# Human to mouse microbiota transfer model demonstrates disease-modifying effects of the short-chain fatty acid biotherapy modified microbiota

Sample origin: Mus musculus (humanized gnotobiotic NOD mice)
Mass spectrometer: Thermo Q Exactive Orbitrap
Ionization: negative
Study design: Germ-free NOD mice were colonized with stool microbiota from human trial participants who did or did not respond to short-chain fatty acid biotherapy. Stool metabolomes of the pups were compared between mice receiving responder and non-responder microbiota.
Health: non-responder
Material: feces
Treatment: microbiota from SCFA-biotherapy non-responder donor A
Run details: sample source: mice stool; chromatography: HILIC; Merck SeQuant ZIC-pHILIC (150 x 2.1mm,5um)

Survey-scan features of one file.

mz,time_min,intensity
166.003,9.29,2.1e5
200.056,9.31,1.2e6
238.083,9.31,1.1e6
210.041,9.31,5.4e5
282.110,9.31,4.8e5
248.057,9.31,3.8e5
319.142,9.31,3.6e5
381.077,9.31,3.2e5
172.046,9.31,2.8e5
371.218,9.32,9.9e5
138.056,9.32,6.8e5
403.124,9.32,2.9e5
123.033,9.32,2.5e5
205.017,9.32,2.3e5
237.042,9.32,2.1e5
114.056,9.34,1.4e6
223.062,9.34,6.2e5
236.104,9.34,5.8e5
195.077,9.34,3.4e5
301.141,9.34,3.1e5
267.135,9.34,3.0e5
345.131,9.34,2.9e5
188.000,9.34,2.9e5
213.060,9.34,2.6e5
336.109,9.34,2.4e5
295.082,9.34,2.1e5
296.077,9.34,2.1e5
243.124,9.36,2.2e6
190.018,9.36,1.3e6
144.067,9.36,6.0e5
369.112,9.36,3.3e5
407.113,9.36,3.2e5
235.071,9.36,2.6e5
335.061,9.36,2.6e5
112.040,9.36,2.4e5
154.015,9.36,2.3e5
173.045,9.37,1.2e6
165.067,9.37,4.2e5
305.161,9.37,3.6e5
266.103,9.39,5.9e5
150.056,9.39,5.3e5
252.099,9.39,3.6e5
217.018,9.39,3.5e5
112.971,9.39,2.6e5
174.041,9.39,2.3e5
116.072,9.39,2.3e5
365.135,9.39,2.0e5
275.072,9.40,7.2e5
121.058,9.40,4.1e5
563.312,9.40,2.9e5
799.170,9.40,2.4e5
227.115,9.40,2.4e5
378.120,9.40,2.3e5
233.103,9.40,2.2e5
339.072,9.40,2.1e5
273.062,9.42,1.1e6
371.077,9.42,7.5e5
399.081,9.42,5.7e5
225.041,9.42,5.3e5
281.114,9.42,4.3e5
381.131,9.42,3.6e5
227.023,9.42,3.6e5
318.146,9.42,2.2e5
332.078,9.43,1.2e6
267.047,9.43,9.0e5
345.098,9.43,8.1e5
213.052,9.43,7.6e5
252.054,9.43,5.6e5
316.034,9.43,5.4e5
122.066,9.43,2.6e5
242.025,9.43,2.6e5
372.222,9.43,2.4e5
229.018,9.43,2.2e5
452.215,9.43,2.0e5
432.123,9.43,2.0e5
240.028,9.45,7.2e5
101.024,9.45,6.3e5
153.038,9.45,3.5e5
249.098,9.45,3.4e5
368.121,9.45,2.4e5
312.612,9.45,2.2e5
126.020,9.46,1.9e6
323.137,9.46,1.5e6
204.051,9.46,1.2e6
308.087,9.46,7.8e5
213.088,9.46,6.7e5
226.083,9.46,2.0e5
274.129,9.46,2.0e5
201.052,9.48,5.0e5
291.072,9.48,3.1e5
333.081,9.48,3.0e5
277.078,9.48,2.9e5
389.108,9.48,2.3e5
293.088,9.48,2.1e5
317.135,9.48,2.0e5
123.045,9.49,5.9e5
135.045,9.49,5.4e5
201.023,9.49,4.9e5
167.035,9.49,4.6e5
223.109,9.49,3.6e5
251.114,9.49,3.2e5
348.093,9.49,2.5e5
271.094,9.49,2.5e5
401.086,9.49,2.2e5
359.146,9.49,2.0e5
163.040,9.51,3.9e5
386.110,9.51,3.4e5
392.146,9.51,2.6e5
203.104,9.51,2.5e5
513.187,9.51,2.1e5
208.028,9.52,1.6e6
403.172,9.52,1.5e6
176.056,9.52,1.0e6
187.025,9.52,6.0e5
103.040,9.52,5.5e5
370.114,9.52,3.6e5
178.018,9.52,3.3e5
324.140,9.52,2.3e5
352.104,9.52,2.2e5
157.051,9.52,2.1e5
183.066,9.54,1.3e6
358.114,9.54,4.8e5
387.141,9.54,4.7e5
171.072,9.54,2.9e5
214.120,9.54,2.7e5
357.129,9.54,2.0e5
157.014,9.54,2.0e5
164.058,9.55,2.4e6
413.581,9.55,8.0e5
827.167,9.55,7.7e5
110.025,9.55,3.0e5
245.114,9.55,2.4e5
123.056,9.55,2.3e5
183.056,9.55,2.2e5
133.051,9.57,1.0e6
188.056,9.57,7.0e5
226.403,9.57,6.6e5
164.549,9.57,3.9e5
300.072,9.57,3.4e5
236.068,9.57,2.7e5
221.047,9.57,2.6e5
100.004,9.57,2.2e5
279.135,9.58,5.1e5
230.076,9.58,2.5e5
110.958,9.60,3.8e5
139.051,9.60,3.6e5
479.287,9.60,2.9e5
209.055,9.60,2.5e5
164.048,9.61,1.8e6
340.107,9.61,1.4e6
263.114,9.61,4.6e5
214.036,9.61,3.0e5
373.161,9.61,2.6e5
112.052,9.61,2.4e5
127.051,9.61,2.2e5
434.166,9.61,2.1e5
355.102,9.61,2.1e5
204.088,9.63,1.4e6
177.040,9.63,1.0e6
307.130,9.63,1.0e6
276.050,9.63,6.4e5
180.981,9.63,3.9e5
149.082,9.63,3.8e5
226.737,9.63,2.9e5
273.088,9.64,6.0e5
142.087,9.64,5.1e5
246.061,9.64,4.7e5
681.222,9.64,4.2e5
315.120,9.64,3.1e5
310.177,9.64,2.9e5
236.023,9.64,2.4e5
206.013,9.66,5.9e5
141.056,9.66,4.7e5
231.124,9.66,3.0e5
184.025,9.66,2.5e5
189.033,9.66,2.3e5
201.088,9.66,2.2e5
191.002,9.67,9.5e5
234.098,9.67,9.0e5
302.088,9.67,7.3e5
191.020,9.67,3.8e5
220.037,9.67,3.6e5
256.119,9.67,3.3e5
368.147,9.67,3.2e5
395.097,9.67,2.1e5
245.093,9.69,2.1e6
342.167,9.69,6.2e5
198.088,9.69,4.6e5
290.068,9.69,2.3e5
367.150,9.69,2.3e5
170.046,9.70,3.6e5
278.034,9.70,2.7e5
339.604,9.70,2.7e5
237.061,9.70,2.3e5
173.065,9.72,6.5e5
523.251,9.72,3.1e5
268.047,9.72,2.7e5
358.198,9.72,2.1e5
176.986,9.73,7.4e5
290.124,9.73,5.0e5
204.032,9.73,3.0e5
210.088,9.73,2.6e5
156.030,9.73,2.3e5
567.135,9.75,1.6e6
375.119,9.75,6.5e5
193.017,9.75,5.7e5
798.159,9.75,3.4e5
288.055,9.75,2.1e5
157.123,9.75,2.1e5
179.002,9.75,2.0e5
398.075,9.77,2.0e6
254.103,9.77,8.9e5
116.035,9.77,2.4e5
220.064,9.77,2.4e5
143.035,9.78,8.3e5
291.110,9.78,7.2e5
317.103,9.78,4.9e5
262.058,9.78,4.3e5
147.057,9.78,3.8e5
253.083,9.78,3.6e5
217.055,9.78,3.2e5
303.145,9.78,2.2e5
345.131,9.78,2.1e5
258.052,9.80,2.0e6
324.023,9.80,8.7e5
275.077,9.80,6.6e5
309.146,9.80,2.9e5
416.130,9.81,2.8e5
162.077,9.81,2.4e5
220.083,9.83,1.4e6
327.072,9.83,7.9e5
797.157,9.83,7.2e5
181.018,9.83,5.4e5
460.120,9.83,3.9e5
493.098,9.83,3.6e5
179.046,9.83,3.6e5
251.103,9.83,3.4e5
186.971,9.83,3.4e5
563.139,9.83,3.2e5
338.089,9.83,2.4e5
200.093,9.83,2.1e5
380.099,9.83,2.0e5
237.098,9.84,5.6e5
271.046,9.84,4.5e5
233.013,9.84,4.2e5
282.029,9.84,4.1e5
348.093,9.84,3.4e5
246.045,9.84,2.4e5
265.045,9.86,7.8e5
306.057,9.86,7.6e5
216.034,9.86,3.7e5
196.993,9.86,2.7e5
244.083,9.87,1.9e6
327.044,9.87,3.7e5
336.109,9.87,3.4e5
210.992,9.87,2.8e5
369.113,9.87,2.4e5
217.029,9.87,2.2e5
322.093,9.87,2.1e5
156.078,9.87,2.0e5
361.114,9.89,1.4e6
292.104,9.89,1.1e6
349.114,9.89,6.9e5
230.114,9.89,2.5e5
149.045,9.89,2.3e5
169.062,9.89,2.2e5
342.081,9.89,2.1e5
259.119,9.90,8.5e5
279.038,9.90,6.1e5
249.007,9.90,6.1e5
261.135,9.90,5.0e5
147.045,9.90,3.3e5
424.208,9.90,2.4e5
412.124,9.90,2.2e5
281.035,9.90,2.1e5
90.028,9.90,2.0e5
174.099,9.92,2.3e6
240.054,9.92,3.7e5
196.000,9.92,3.5e5
282.044,9.92,2.4e5
240.088,9.93,1.8e6
514.325,9.93,5.3e5
184.073,9.93,4.5e5
247.028,9.93,3.0e5
228.051,9.93,2.8e5
356.147,9.95,7.8e5
241.072,9.95,7.5e5
218.103,9.95,7.3e5
165.023,9.95,6.3e5
270.061,9.95,3.8e5
248.057,9.95,3.3e5
324.080,9.95,2.8e5
413.108,9.95,2.1e5
321.028,9.95,2.1e5
451.066,9.96,8.9e5
261.062,9.96,7.0e5
263.023,9.96,3.6e5
316.104,9.96,2.9e5
569.113,9.96,2.4e5
660.334,9.96,2.2e5
181.062,9.96,2.0e5
245.139,9.98,1.4e6
201.113,9.98,5.7e5
268.095,9.98,4.4e5
275.102,9.98,3.2e5
114.020,9.98,2.9e5
388.122,9.98,2.5e5
362.117,9.98,2.4e5
229.108,9.98,2.2e5
353.135,9.98,2.2e5
327.024,9.98,2.1e5
205.051,9.98,2.0e5
122.066,9.99,3.7e5
182.095,9.99,3.2e5
171.030,9.99,3.2e5
287.023,9.99,2.6e5
207.024,9.99,2.5e5
192.067,9.99,2.3e5
267.018,10.01,3.7e5
273.081,10.01,3.1e5
206.970,10.01,2.9e5
334.060,10.01,2.6e5
215.104,10.01,2.3e5
205.072,10.02,2.2e6
323.077,10.02,1.2e6
659.333,10.02,7.0e5
331.103,10.02,4.9e5
204.981,10.02,3.6e5
225.052,10.02,3.3e5
317.136,10.02,2.6e5
177.077,10.02,2.6e5
188.093,10.04,6.0e5
174.041,10.04,4.8e5
412.054,10.04,3.8e5
379.150,10.04,3.4e5
330.118,10.04,3.1e5
259.046,10.04,3.0e5
228.979,10.05,1.8e6
413.080,10.05,2.6e5
268.997,10.05,2.5e5
318.120,10.05,2.1e5
290.070,10.05,2.0e5
333.081,10.07,5.8e5
207.017,10.07,4.9e5
207.013,10.07,4.8e5
268.971,10.07,3.7e5
119.035,10.07,2.3e5
236.078,10.08,1.9e6
201.052,10.08,8.0e5
171.072,10.08,2.6e5
413.166,10.08,2.5e5
357.250,10.08,2.3e5
258.098,10.10,1.0e6
343.150,10.10,7.4e5
206.981,10.10,5.0e5
207.035,10.10,3.1e5
243.098,10.11,9.4e5
141.019,10.11,3.6e5
153.067,10.11,2.5e5
309.101,10.11,2.5e5
234.063,10.11,2.0e5
280.082,10.13,4.0e5
465.151,10.13,3.5e5
421.130,10.13,3.0e5
171.041,10.13,2.2e5
239.104,10.13,2.1e5
339.120,10.14,4.8e5
284.126,10.14,2.7e5
296.044,10.14,2.5e5
225.077,10.14,2.2e5
331.083,10.14,2.2e5
305.116,10.16,3.8e5
347.125,10.16,3.4e5
278.096,10.16,2.2e5
303.157,10.16,2.1e5
187.025,10.16,2.0e5
230.067,10.17,8.2e5
541.207,10.17,2.4e5
352.103,10.17,2.2e5
268.047,10.17,2.0e5
224.093,10.19,6.9e5
123.056,10.19,5.1e5
257.114,10.19,4.0e5
169.098,10.19,2.7e5
349.202,10.19,2.2e5
217.083,10.19,2.2e5
273.038,10.20,9.8e5
157.013,10.20,5.1e5
306.097,10.20,3.9e5
223.082,10.20,3.3e5
304.614,10.20,2.2e5
147.066,10.20,2.2e5
122.061,10.20,2.0e5
226.083,10.22,2.3e6
663.363,10.22,3.5e5
350.135,10.22,2.6e5
249.062,10.23,2.0e6
228.099,10.23,1.8e6
220.073,10.23,8.4e5
112.052,10.23,3.0e5
